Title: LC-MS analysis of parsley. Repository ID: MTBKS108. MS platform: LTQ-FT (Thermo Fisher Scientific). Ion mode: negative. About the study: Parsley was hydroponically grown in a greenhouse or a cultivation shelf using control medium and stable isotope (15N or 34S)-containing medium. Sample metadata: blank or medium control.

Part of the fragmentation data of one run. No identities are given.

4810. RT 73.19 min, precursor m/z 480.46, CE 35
m_z: [169.14,281.02,331.03,340.27,396.26,400.49,411.98,433.97,436.28,462.34]
rel: [451,999,414,293,277,290,185,280,195,346]

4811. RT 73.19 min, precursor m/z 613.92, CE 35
m_z: [283.07,311.23,327.18,395.38,453.20,485.13,569.21,570.25,577.09,595.50]
rel: [350,386,433,552,328,405,366,999,529,998]

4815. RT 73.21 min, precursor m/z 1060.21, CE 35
m_z: [809.43,810.29,811.16]
rel: [313,942,999]

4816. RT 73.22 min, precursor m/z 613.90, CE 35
m_z: [485.29,503.55,508.39,540.13,556.18,566.19,568.90,569.65,570.32,595.53]
rel: [151,207,212,157,225,140,333,296,478,999]

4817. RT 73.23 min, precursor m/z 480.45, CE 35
m_z: [168.96,281.01,331.14,401.40,434.14,437.14,450.14,460.91,465.18,471.21]
rel: [360,999,522,215,255,187,225,443,271,252]

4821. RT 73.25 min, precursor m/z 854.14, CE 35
m_z: [558.15,559.23,560.17,603.08,604.08,809.03,810.20]
rel: [139,388,208,272,480,34,999]

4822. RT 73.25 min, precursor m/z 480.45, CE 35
m_z: [169.07,218.44,219.18,269.10,281.02,331.07,379.37,436.41,462.24,463.31]
rel: [556,155,296,179,999,565,171,318,513,174]

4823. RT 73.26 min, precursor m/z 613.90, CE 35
m_z: [369.14,385.15,415.39,427.52,449.01,470.51,567.45,570.07,585.26,594.76]
rel: [140,160,227,193,226,149,266,999,380,145]

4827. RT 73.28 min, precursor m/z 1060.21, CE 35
m_z: [809.15,810.16,811.17]
rel: [233,851,999]

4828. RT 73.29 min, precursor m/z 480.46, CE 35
m_z: [169.03,212.01,268.88,281.12,331.04,377.35,436.17,437.79,454.80,462.42]
rel: [444,187,184,999,471,150,181,164,163,153]

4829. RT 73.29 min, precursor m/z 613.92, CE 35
m_z: [290.40,401.54,407.25,515.21,570.13,590.81,594.18,595.45,596.36,597.28]
rel: [300,368,322,314,999,686,327,314,663,591]

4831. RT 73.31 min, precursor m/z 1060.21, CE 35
m_z: [809.35,810.29,811.17]
rel: [298,999,921]

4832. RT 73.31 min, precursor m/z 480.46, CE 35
m_z: [169.06,280.95,331.11,390.21,401.45,407.32,434.35,435.51,436.44,437.34]
rel: [439,999,338,282,254,223,260,258,481,412]

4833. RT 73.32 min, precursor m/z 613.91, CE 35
m_z: [483.15,509.41,555.94,567.38,568.06,568.98,570.14,594.08,595.40,596.63]
rel: [211,222,285,264,408,255,999,290,438,221]

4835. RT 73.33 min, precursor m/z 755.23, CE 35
m_z: [502.14,524.42,619.85,655.04,687.12,697.33,708.42,709.58,710.70,718.93]
rel: [730,574,782,869,746,627,596,813,999,568]

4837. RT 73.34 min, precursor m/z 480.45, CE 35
m_z: [169.07,219.03,281.05,331.08,420.45,434.49,435.62,437.32,461.10,462.60]
rel: [324,240,488,999,135,138,125,196,118,123]

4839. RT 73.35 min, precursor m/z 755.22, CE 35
m_z: [352.86,405.11,483.28,484.09,602.88,708.66,710.00,711.43,724.37,735.16]
rel: [577,460,488,382,326,495,999,373,497,655]

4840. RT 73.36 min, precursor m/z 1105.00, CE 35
m_z: [795.08,810.45,835.21,976.51,1082.37,1085.68]
rel: [312,333,389,291,999,518]

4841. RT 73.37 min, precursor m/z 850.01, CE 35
m_z: [395.35,521.95,554.24,558.19,789.66,803.73,804.46,805.62,806.26,830.20]
rel: [51,47,54,188,150,54,354,424,999,51]

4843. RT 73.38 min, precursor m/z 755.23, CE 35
m_z: [453.15,457.25,467.37,473.85,555.23,580.78,620.73,625.43,709.25,755.25]
rel: [165,143,99,157,105,99,125,185,999,227]

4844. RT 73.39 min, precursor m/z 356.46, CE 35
m_z: [263.17,273.17,295.41,312.30,313.20,326.19,338.21,339.14,340.31,341.15]
rel: [274,153,230,765,341,381,999,886,362,434]

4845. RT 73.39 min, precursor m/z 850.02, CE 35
m_z: [456.45,501.18,554.19,558.33,596.32,598.13,782.06,804.21,805.94,831.04]
rel: [74,27,56,145,53,35,38,275,999,102]

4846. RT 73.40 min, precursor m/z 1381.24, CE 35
m_z: [1205.30,1362.97]
rel: [999,194]

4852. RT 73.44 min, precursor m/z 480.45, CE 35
m_z: [219.06,280.92,331.17,380.25,382.99,434.26,436.17,461.16,462.48,463.24]
rel: [324,999,435,372,468,361,526,648,776,436]

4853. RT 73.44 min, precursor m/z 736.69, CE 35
m_z: [439.79,484.26,485.26,517.32,645.01,690.11,692.14,692.94,714.44,718.52]
rel: [532,349,309,285,337,462,371,340,301,999]

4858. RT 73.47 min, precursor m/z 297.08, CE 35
m_z: [183.06,184.09,233.19,235.27,251.06,253.18,278.31,279.33,281.19,297.12]
rel: [847,500,314,325,316,999,300,604,367,352]

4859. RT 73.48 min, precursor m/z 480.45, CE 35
m_z: [168.88,219.05,281.00,331.18,376.37,436.16,437.61,440.02,459.91,461.90]
rel: [367,446,999,625,202,549,229,135,186,222]

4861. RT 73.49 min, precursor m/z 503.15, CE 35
m_z: [251.19,356.29,417.40,457.23,459.00,459.66,469.46,484.43,485.14,493.30]
rel: [999,51,22,63,151,26,24,58,74,20]

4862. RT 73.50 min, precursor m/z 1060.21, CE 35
m_z: [809.08]
rel: [999]

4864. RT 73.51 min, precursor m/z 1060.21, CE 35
m_z: [809.20,810.16]
rel: [999,957]

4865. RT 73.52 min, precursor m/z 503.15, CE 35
m_z: [251.05,252.00,401.11,414.47,436.35,438.11,458.13,460.11,468.13,486.50]
rel: [999,913,225,124,358,138,402,477,163,468]

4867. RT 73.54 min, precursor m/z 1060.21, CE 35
m_z: [808.55,809.17]
rel: [105,999]

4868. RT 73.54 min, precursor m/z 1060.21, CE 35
m_z: [809.19,810.15]
rel: [746,999]

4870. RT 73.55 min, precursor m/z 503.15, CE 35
m_z: [251.40,252.25,318.11,343.04,355.01,405.72,411.51,457.77,459.73,486.20]
rel: [999,487,258,282,273,241,315,237,497,311]

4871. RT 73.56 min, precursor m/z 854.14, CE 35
m_z: [558.09,559.11,602.48,603.16,809.15,810.26]
rel: [376,282,33,665,999,39]

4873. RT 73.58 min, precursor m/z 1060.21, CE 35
m_z: [809.16]
rel: [999]

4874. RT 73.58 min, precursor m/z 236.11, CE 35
m_z: [192.05,208.27,218.04]
rel: [939,21,999]

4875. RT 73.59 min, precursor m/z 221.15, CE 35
m_z: [164.12,165.03,205.11,206.20,221.15]
rel: [256,27,999,384,241]

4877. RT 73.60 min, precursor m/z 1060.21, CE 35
m_z: [809.13,810.22]
rel: [379,999]

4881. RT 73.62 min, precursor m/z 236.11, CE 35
m_z: [192.05,218.04]
rel: [999,998]

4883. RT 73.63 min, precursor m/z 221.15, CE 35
m_z: [164.02,205.10,206.14,221.14]
rel: [175,999,277,179]

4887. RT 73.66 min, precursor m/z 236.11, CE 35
m_z: [192.05,218.16]
rel: [999,920]

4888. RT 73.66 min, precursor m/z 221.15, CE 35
m_z: [164.02,205.09,206.13,221.16]
rel: [183,999,289,152]

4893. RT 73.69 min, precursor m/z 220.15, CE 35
m_z: [205.14,220.10]
rel: [999,25]

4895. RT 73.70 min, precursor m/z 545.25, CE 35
m_z: [251.06,417.31,429.45,473.27,481.01,482.26,486.51,501.56,525.24,527.44]
rel: [42,28,24,48,999,65,26,52,32,33]

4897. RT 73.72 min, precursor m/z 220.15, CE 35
m_z: [205.07,220.16]
rel: [999,29]

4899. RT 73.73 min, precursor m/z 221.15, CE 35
m_z: [164.08,165.16,194.11,205.13,206.16,207.12,221.16]
rel: [509,218,58,760,999,192,395]

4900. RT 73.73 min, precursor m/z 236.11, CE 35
m_z: [192.17,193.10,218.01,219.10]
rel: [170,999,122,604]

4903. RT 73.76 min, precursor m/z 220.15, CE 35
m_z: [205.09,220.12]
rel: [999,25]

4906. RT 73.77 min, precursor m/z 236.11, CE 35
m_z: [192.50,193.17,217.43,218.12,219.09]
rel: [742,999,26,245,824]

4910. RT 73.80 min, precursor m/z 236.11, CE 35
m_z: [192.05,193.06,218.07,219.05]
rel: [173,999,147,596]

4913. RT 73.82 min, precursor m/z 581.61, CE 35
m_z: [269.09,281.14,318.91,331.20,380.96,431.07,535.21,537.12,553.76,563.10]
rel: [175,516,208,999,519,280,312,228,201,242]

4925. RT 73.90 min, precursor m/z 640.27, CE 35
m_z: [291.03,292.13,307.14,320.00,330.22,348.10,376.06,420.05,578.33,583.21]
rel: [27,64,25,47,925,509,385,999,38,49]

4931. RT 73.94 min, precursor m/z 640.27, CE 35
m_z: [220.30,292.18,330.15,345.99,348.11,376.01,420.08,578.29,583.20,621.90]
rel: [21,34,836,35,406,324,999,80,43,24]

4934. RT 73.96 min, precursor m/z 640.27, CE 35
m_z: [330.10,331.14,347.11,348.23,364.09,375.98,420.03,421.17,579.28,623.29]
rel: [288,237,560,176,358,201,375,999,146,226]

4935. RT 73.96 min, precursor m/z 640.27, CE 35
m_z: [219.89,292.19,304.17,330.17,348.07,364.11,376.06,391.86,420.11,578.22]
rel: [34,33,39,999,472,40,429,39,942,84]

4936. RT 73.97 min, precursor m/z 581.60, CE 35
m_z: [169.04,281.14,331.01,381.06,431.03,501.47,503.47,522.43,537.54,564.00]
rel: [311,819,820,999,311,282,256,210,320,217]

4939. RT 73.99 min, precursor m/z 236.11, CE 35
m_z: [192.18,218.06]
rel: [974,999]

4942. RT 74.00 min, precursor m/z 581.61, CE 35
m_z: [269.14,281.12,318.96,331.13,381.12,424.08,514.08,521.09,547.32,563.55]
rel: [129,670,345,892,999,100,109,179,177,249]

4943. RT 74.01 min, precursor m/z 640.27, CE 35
m_z: [330.11,331.17,347.21,349.26,364.09,377.15,420.07,421.20,579.24,623.37]
rel: [189,224,369,111,359,101,270,999,107,163]

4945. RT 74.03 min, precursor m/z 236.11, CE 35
m_z: [192.12,207.24,218.07]
rel: [999,20,988]

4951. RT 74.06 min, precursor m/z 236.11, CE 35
m_z: [192.16,207.08,218.03]
rel: [925,21,999]

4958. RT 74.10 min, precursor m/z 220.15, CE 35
m_z: [205.11,220.26]
rel: [999,29]

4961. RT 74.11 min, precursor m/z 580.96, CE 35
m_z: [169.00,269.01,281.14,331.01,380.94,431.19,534.08,536.15,560.92,563.50]
rel: [288,202,822,724,999,333,390,222,310,317]

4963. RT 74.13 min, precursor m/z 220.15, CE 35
m_z: [205.13,220.26]
rel: [999,23]

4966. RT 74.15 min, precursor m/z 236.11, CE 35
m_z: [192.08,193.17,218.17,219.14]
rel: [163,999,64,548]

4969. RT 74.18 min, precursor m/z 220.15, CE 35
m_z: [205.09,220.17]
rel: [999,26]

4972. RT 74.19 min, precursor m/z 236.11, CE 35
m_z: [192.02,193.17,218.05,219.06]
rel: [176,999,193,582]

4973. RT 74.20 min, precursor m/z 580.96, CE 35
m_z: [169.11,281.04,318.97,330.92,381.10,519.56,534.12,535.26,537.34,542.87]
rel: [196,999,129,698,496,185,160,183,137,149]

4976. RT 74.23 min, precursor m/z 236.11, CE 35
m_z: [192.07,193.10,218.14,219.18]
rel: [194,999,145,551]

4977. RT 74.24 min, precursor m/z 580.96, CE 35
m_z: [281.03,319.03,331.18,380.98,431.07,511.58,516.68,521.90,534.15,563.42]
rel: [734,127,897,999,373,178,124,113,301,141]

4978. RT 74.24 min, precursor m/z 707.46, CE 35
m_z: [277.33,279.29,317.15,405.15,445.46,447.39,454.20,671.36,688.19,689.21]
rel: [720,999,61,82,184,86,116,123,96,67]

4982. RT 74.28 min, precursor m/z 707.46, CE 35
m_z: [275.32,277.37,279.23,445.36,447.30,455.08,456.19,661.21,668.04,671.10]
rel: [87,495,999,106,135,160,79,85,82,117]

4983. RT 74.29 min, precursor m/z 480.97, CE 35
m_z: [169.01,244.62,281.03,331.10,332.01,419.74,437.46,441.19,445.07,463.44]
rel: [297,209,999,818,451,463,241,339,639,768]

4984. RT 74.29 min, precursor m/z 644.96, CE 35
m_z: [580.95,599.24,626.83]
rel: [999,52,27]

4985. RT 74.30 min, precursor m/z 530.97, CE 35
m_z: [269.10,281.02,331.11,381.22,434.41,445.43,494.39,495.34,502.99,512.18]
rel: [611,929,999,520,505,460,460,501,971,854]

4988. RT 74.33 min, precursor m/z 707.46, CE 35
m_z: [277.32,279.17,445.40,447.19,455.06,456.04,555.25,660.99,671.35,689.42]
rel: [682,999,212,91,139,111,92,114,175,149]

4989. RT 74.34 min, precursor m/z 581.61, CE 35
m_z: [269.22,281.14,318.95,331.04,381.11,463.61,501.44,537.20,546.39,563.59]
rel: [88,719,186,594,999,93,134,86,107,427]

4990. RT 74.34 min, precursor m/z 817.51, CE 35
m_z: [530.69,537.31,538.53,561.40,567.28,712.60,733.96,771.09,775.15,799.19]
rel: [84,999,141,641,183,103,105,128,130,218]

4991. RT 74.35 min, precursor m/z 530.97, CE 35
m_z: [255.20,281.00,330.85,381.12,391.04,487.11,494.46,511.11,513.19,521.92]
rel: [262,999,692,199,195,348,287,304,224,359]

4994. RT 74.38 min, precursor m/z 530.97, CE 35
m_z: [269.04,281.12,331.06,434.24,471.46,484.89,494.41,496.32,511.04,512.46]
rel: [405,999,654,723,815,799,411,320,427,304]

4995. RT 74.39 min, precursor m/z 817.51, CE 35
m_z: [537.25,538.26,556.50,561.35,734.00,771.59,773.45,781.12,797.05,817.40]
rel: [999,151,72,609,65,55,75,76,89,161]

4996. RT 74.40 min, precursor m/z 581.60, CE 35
m_z: [218.84,281.11,318.89,331.13,381.13,521.73,537.24,547.21,561.08,563.76]
rel: [196,674,337,623,999,224,177,201,133,482]

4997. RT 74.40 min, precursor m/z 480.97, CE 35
m_z: [168.96,281.06,331.15,418.99,434.89,436.71,437.52,445.44,462.37,463.33]
rel: [548,999,634,320,580,432,619,422,447,931]

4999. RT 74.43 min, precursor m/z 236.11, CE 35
m_z: [192.10,207.32,208.22,216.91,218.15,220.65]
rel: [999,31,21,23,868,22]

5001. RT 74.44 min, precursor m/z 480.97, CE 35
m_z: [169.03,245.08,281.04,330.99,434.40,437.20,443.72,444.38,462.34,463.27]
rel: [299,409,999,410,337,492,297,215,237,394]

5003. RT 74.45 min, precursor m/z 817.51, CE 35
m_z: [537.36,538.48,541.18,561.37,579.40,676.47,744.97,771.33,773.86,787.58]
rel: [999,268,82,969,87,52,70,198,183,82]

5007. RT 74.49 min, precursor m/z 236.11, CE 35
m_z: [192.14,208.25,218.15,236.21]
rel: [999,32,814,28]

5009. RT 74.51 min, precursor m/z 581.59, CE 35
m_z: [281.08,319.02,331.19,381.24,519.77,521.54,522.98,535.00,537.60,563.98]
rel: [999,475,496,473,314,370,386,901,385,425]

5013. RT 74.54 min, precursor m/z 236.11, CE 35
m_z: [176.95,192.16,218.10,235.87]
rel: [36,999,835,39]

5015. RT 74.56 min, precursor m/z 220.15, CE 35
m_z: [205.23,220.23]
rel: [999,62]

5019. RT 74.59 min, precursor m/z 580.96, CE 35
m_z: [219.13,281.08,319.02,331.06,381.11,483.24,534.75,536.58,561.14,563.35]
rel: [302,981,266,999,843,185,386,247,199,343]

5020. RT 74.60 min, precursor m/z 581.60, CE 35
m_z: [281.13,319.05,331.02,353.04,380.94,507.49,521.05,522.03,549.43,563.45]
rel: [984,391,999,261,751,256,586,324,653,540]

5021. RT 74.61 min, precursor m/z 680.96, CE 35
m_z: [330.97,608.93,622.61,634.13,635.05,636.25,637.31,660.03,662.65,681.12]
rel: [424,466,760,387,475,960,755,868,999,414]

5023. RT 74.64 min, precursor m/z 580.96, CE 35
m_z: [281.14,318.98,331.13,449.63,483.04,522.61,534.01,535.07,537.51,563.31]
rel: [945,417,999,399,366,374,585,460,418,511]

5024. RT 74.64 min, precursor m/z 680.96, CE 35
m_z: [331.08,430.94,539.05,634.47,635.37,637.02,639.48,661.24,662.44,663.11]
rel: [999,838,447,553,434,597,417,698,380,630]

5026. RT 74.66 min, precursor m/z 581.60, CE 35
m_z: [270.17,281.09,331.06,381.12,486.39,535.00,537.24,542.40,561.21,563.81]
rel: [183,784,999,464,286,351,272,164,303,230]

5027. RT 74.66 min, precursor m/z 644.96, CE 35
m_z: [581.11,599.22,600.78,608.47,625.01]
rel: [999,33,27,39,47]

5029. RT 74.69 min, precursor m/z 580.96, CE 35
m_z: [269.14,281.01,282.19,328.97,331.02,380.93,430.84,490.30,535.42,563.12]
rel: [373,508,245,290,561,999,434,346,485,561]

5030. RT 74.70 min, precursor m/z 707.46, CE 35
m_z: [277.30,279.34,445.23,454.25,455.35,456.15,663.51,670.64,687.02,689.50]
rel: [403,999,78,51,73,48,89,57,106,47]
